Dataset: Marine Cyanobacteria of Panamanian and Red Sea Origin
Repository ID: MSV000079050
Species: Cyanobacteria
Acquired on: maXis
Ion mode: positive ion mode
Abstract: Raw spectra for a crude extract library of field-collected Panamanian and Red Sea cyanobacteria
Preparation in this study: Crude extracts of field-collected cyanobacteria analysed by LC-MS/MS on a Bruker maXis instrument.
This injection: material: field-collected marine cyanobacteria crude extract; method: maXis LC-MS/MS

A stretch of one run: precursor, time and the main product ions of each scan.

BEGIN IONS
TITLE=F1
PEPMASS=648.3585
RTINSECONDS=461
111.047 7
168.140 5
203.157 6
218.115 5
344.166 6
375.251 18
387.221 16
388.224 8
405.229 7
527.284 7
535.280 7
563.167 4
618.393 5
644.795 7
645.414 7
648.360 100
END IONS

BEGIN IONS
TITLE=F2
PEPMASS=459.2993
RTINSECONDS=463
134.096 87
135.099 13
143.023 34
144.033 13
179.003 47
181.000 21
186.087 12
206.999 33
219.096 60
220.098 18
242.974 44
244.970 32
315.180 16
319.220 100
320.210 16
377.192 12
441.316 20
459.302 54
END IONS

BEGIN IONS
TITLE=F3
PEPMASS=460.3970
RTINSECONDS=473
111.040 3
134.095 9
143.025 3
144.103 3
179.003 5
180.996 3
186.083 2
188.053 3
206.998 5
219.095 15
220.096 3
242.973 7
244.971 6
315.181 6
337.165 3
377.191 3
441.322 4
460.401 100
END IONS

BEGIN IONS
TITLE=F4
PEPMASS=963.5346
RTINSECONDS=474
142.088 7
182.116 6
211.152 5
313.216 4
399.253 7
440.328 4
476.568 7
507.253 4
522.344 5
553.409 12
554.394 5
843.508 5
961.669 15
963.541 100
END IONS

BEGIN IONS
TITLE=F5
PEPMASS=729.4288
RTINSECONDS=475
243.119 6
273.154 4
349.207 7
375.250 100
376.253 20
377.275 4
380.173 8
382.207 7
384.250 6
409.226 8
419.182 7
420.165 7
420.226 7
501.213 5
727.458 10
729.430 14
END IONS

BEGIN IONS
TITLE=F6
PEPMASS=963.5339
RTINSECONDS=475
141.074 7
142.084 11
182.115 9
210.156 5
313.219 14
434.237 5
942.538 8
943.554 5
961.672 8
963.541 100
END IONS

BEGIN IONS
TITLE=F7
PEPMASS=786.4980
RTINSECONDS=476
91.053 7
331.228 5
375.251 100
376.252 27
378.254 5
398.267 5
399.266 10
434.233 9
435.246 13
436.237 16
437.249 8
453.792 7
END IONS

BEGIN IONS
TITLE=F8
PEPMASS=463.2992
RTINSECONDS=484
99.028 5
140.989 4
156.075 4
163.111 4
174.107 5
192.138 4
208.996 4
213.138 4
228.240 5
233.191 3
239.179 5
316.702 4
337.216 5
363.148 5
460.398 13
460.853 5
461.401 9
463.302 100
END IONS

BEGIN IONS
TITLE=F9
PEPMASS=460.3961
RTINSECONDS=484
130.086 10
134.053 14
144.101 9
156.074 16
212.014 13
219.099 9
283.170 9
291.243 9
315.180 42
337.161 10
338.158 13
406.708 13
434.192 11
441.329 24
445.338 13
458.373 12
460.401 100
END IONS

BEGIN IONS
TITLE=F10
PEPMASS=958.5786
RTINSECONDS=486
143.075 16
182.116 100
315.191 12
329.197 11
339.174 12
343.223 14
422.038 19
446.269 12
447.264 23
549.391 17
640.395 14
760.447 52
761.457 17
762.449 13
778.274 18
941.552 52
942.559 40
943.559 25
END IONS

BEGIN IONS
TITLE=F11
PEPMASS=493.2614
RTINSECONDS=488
100.114 32
109.101 35
146.117 82
181.088 18
183.108 18
284.096 14
334.660 18
346.674 18
353.182 52
354.175 28
355.178 30
428.280 26
442.245 16
490.259 33
490.755 57
491.217 18
491.261 17
493.264 100
END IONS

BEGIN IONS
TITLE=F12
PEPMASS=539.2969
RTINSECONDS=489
144.083 5
287.172 4
419.248 4
421.237 14
422.238 4
434.247 12
435.251 34
436.265 8
437.267 5
447.253 5
451.254 5
489.271 4
494.272 6
495.267 5
507.277 24
508.278 9
537.392 4
539.302 100
END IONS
